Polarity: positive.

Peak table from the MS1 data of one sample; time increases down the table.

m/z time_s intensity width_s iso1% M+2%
271.027 628 2.9e5 15 - -
235.092 628 1.6e5 17 - -
233.077 628 1.6e5 156 - -
365.068 628 1.4e5 27 - -
460.110 628 1.3e5 53 - -
206.066 628 7.9e4 51 - -
173.056 628 5.2e4 18 - -
492.008 628 4.5e4 18 - -
289.161 628 3.4e4 12 - -
442.099 629 2.0e5 51 - -
88.112 629 1.8e5 57 - -
102.128 629 1.3e5 88 - -
164.128 629 8.4e4 39 - -
287.001 629 7.7e4 14 - -
205.191 629 7.3e4 68 - -
424.089 629 7.3e4 39 - -
268.103 629 6.6e4 27 - -
248.076 629 6.6e4 29 - -
92.071 629 4.8e4 20 - -
256.030 629 4.7e4 24 - -
156.987 629 3.7e4 24 - -
286.248 629 3.6e4 38 - -
124.018 629 3.6e4 11 - -
255.008 631 1.7e5 23 - -
232.140 631 1.6e5 20 - -
187.071 631 1.1e5 15 - -
174.998 631 7.7e4 21 - -
129.077 631 6.1e4 87 - -
349.054 631 6.0e4 11 - -
130.056 631 5.1e4 44 - -
284.196 631 4.8e4 39 - -
473.264 631 4.7e4 63 - -
142.027 631 3.7e4 20 - -
155.082 631 3.6e4 47 - -
400.145 632 1.8e5 20 15 -
176.139 632 1.4e5 48 - -
236.998 632 5.7e4 20 - -
465.065 632 5.7e4 33 - -
309.040 632 4.9e4 38 - -
204.050 634 6.1e4 18 - -
414.076 634 4.4e4 11 - -
270.982 634 3.7e4 24 - -
209.003 635 6.6e4 11 - -
382.134 635 5.6e4 23 - -
146.165 637 3.6e5 23 6 -
221.077 637 2.2e5 18 - -
262.103 637 1.8e5 29 - -
367.093 637 1.7e5 56 - -
194.118 637 1.1e5 494 - -
129.139 637 8.7e4 17 - -
204.134 637 6.8e4 20 - -
314.108 637 5.8e4 21 - -
868.137 638 8.4e4 14 - -
164.085 638 4.6e4 47 - -
285.105 638 3.6e4 11 - -
319.160 640 7.8e4 12 - -
264.121 640 5.2e4 12 - -
221.003 640 3.4e4 18 - -
70.065 641 8.9e4 14 - -
245.056 641 5.3e4 9 - -
333.066 641 4.7e4 11 - -
379.071 641 3.9e4 9 - -
199.107 641 3.8e4 12 - -
231.011 643 2.8e5 23 7 -
290.145 643 2.3e5 12 17 -
285.093 643 9.3e4 15 - -
250.051 643 6.6e4 35 - -
307.026 643 5.2e4 12 - -
246.985 643 4.4e4 18 - -
349.074 643 4.0e4 14 - -
246.001 643 3.9e4 26 - -
178.071 643 3.8e4 50 - -
338.076 643 3.8e4 12 - -
134.027 643 3.6e4 8 - -
411.062 643 3.4e4 9 - -
244.079 644 4.1e5 12 11 -
270.148 644 3.9e5 68 10 -
335.073 644 3.3e5 12 13 -
234.077 644 3.0e5 21 7 -
232.043 644 2.6e5 17 - -
184.067 644 1.3e5 12 - -
230.027 644 1.2e5 20 - -
262.139 644 1.1e5 12 23 -
214.032 644 1.0e5 17 - -
357.055 644 9.6e4 12 - -
391.101 644 7.3e4 11 - -
244.066 644 6.8e4 15 - -
184.009 644 6.0e4 9 - -
301.052 644 5.1e4 32 - -
261.121 644 5.0e4 18 - -
157.080 644 4.6e4 24 - -
305.109 644 4.0e4 11 - -
382.114 644 3.7e4 14 - -
319.063 644 3.4e4 23 - -
283.019 644 3.4e4 11 - -
248.087 646 1.6e5 15 - -
309.094 646 1.3e5 56 - -
281.030 646 1.2e5 14 - -
387.070 646 1.1e5 11 - -
304.161 646 8.9e4 14 - -
504.964 646 3.8e4 12 - -
487.048 646 3.6e4 24 - -
500.023 647 6.4e4 20 - -
441.103 647 6.0e4 38 - -
482.996 647 5.9e4 17 - -
301.016 647 4.2e4 11 - -
386.146 647 4.1e4 8 - -
339.096 649 1.5e5 11 - -
333.086 649 1.3e5 60 - -
247.042 649 1.2e5 14 - -
246.060 649 4.7e4 15 - -
322.070 650 2.1e5 12 - -
347.058 650 1.5e5 23 - -
355.026 650 1.2e5 15 - -
142.948 650 7.5e4 17 - -
260.197 650 7.3e4 17 - -
150.998 650 6.3e4 15 - -
371.000 650 4.9e4 14 - -
447.054 650 3.6e4 29 - -
418.058 652 1.0e5 11 22 -
712.005 652 5.9e4 20 - -
222.982 652 5.7e4 12 - -
178.993 652 3.4e4 6 - -
489.085 653 1.5e5 15 22 -
824.095 653 6.2e4 41 - -
447.068 653 5.9e4 9 - -
378.102 653 4.6e4 15 - -
276.155 653 4.3e4 11 - -
389.130 653 3.4e4 14 - -
706.367 655 2.6e5 24 - -
830.340 655 1.5e5 27 - -
831.672 655 5.9e4 15 - -
649.930 655 3.8e4 12 - -
529.988 656 2.2e5 6 - -
149.056 656 1.5e5 38 - -
710.034 656 1.1e5 8 26 -
725.925 656 4.8e4 24 - -
589.952 658 4.0e4 6 - -
830.423 660 2.6e5 38 - -
823.427 660 1.3e5 18 91 -
618.448 660 1.2e5 15 - -
706.654 660 1.0e5 21 - -
551.954 660 7.2e4 28 - -
370.134 660 6.6e4 11 - -
712.148 660 6.3e4 9 - -
721.505 660 5.3e4 32 - -
706.003 660 4.3e4 11 - -
383.129 660 4.1e4 9 - -
706.081 661 3.9e5 29 - -
618.197 661 3.6e5 21 - -
706.511 661 2.0e5 24 - -
705.795 661 1.3e5 20 50 -
567.969 661 1.2e5 15 - -
906.281 661 9.7e4 27 - -
831.923 661 8.8e4 28 - -
767.006 661 6.8e4 15 - -
618.574 661 6.0e4 26 - -
629.947 661 3.8e4 25 - -
383.115 663 2.0e5 14 13 -
830.674 663 1.9e5 38 - -
380.111 663 1.1e5 15 - -
190.107 663 9.8e4 222 - -
508.034 663 9.5e4 16 - -
832.006 663 7.5e4 24 - -
139.018 663 7.4e4 21 - -
212.105 663 4.9e4 9 - -
824.261 663 4.1e4 23 - -
81.997 663 4.1e4 10 - -
274.055 663 4.0e4 12 - -
342.102 664 2.9e5 13 14 -
589.009 664 1.7e5 16 28 17
823.594 664 1.6e5 33 - -
906.007 664 1.5e5 16 - -
617.696 664 1.5e5 18 - -
205.082 664 1.1e5 13 - -
273.037 664 9.3e4 20 - -
905.734 664 8.8e4 20 - -
261.071 664 8.7e4 12 - -
831.757 664 7.2e4 39 - -
214.099 664 6.2e4 31 - -
988.713 664 5.3e4 14 - -
410.025 664 4.6e4 10 - -
360.140 664 4.4e4 10 - -
319.076 664 4.0e4 15 - -
289.055 664 3.7e4 15 - -
321.092 664 3.4e4 10 - -
284.294 664 3.4e4 36 - -
214.091 666 3.5e5 73 - -
546.999 666 1.9e5 18 22 16
766.698 666 1.4e5 20 - -
194.085 666 1.4e5 96 - -
165.051 666 1.3e5 18 - -
906.098 666 1.3e5 21 - -
241.067 666 1.2e5 16 - -
766.929 666 1.1e5 12 - -
708.366 666 1.0e5 24 - -
144.029 666 7.4e4 42 - -
708.224 666 7.2e4 31 - -
256.263 666 6.5e4 47 - -
313.051 666 6.2e4 18 - -
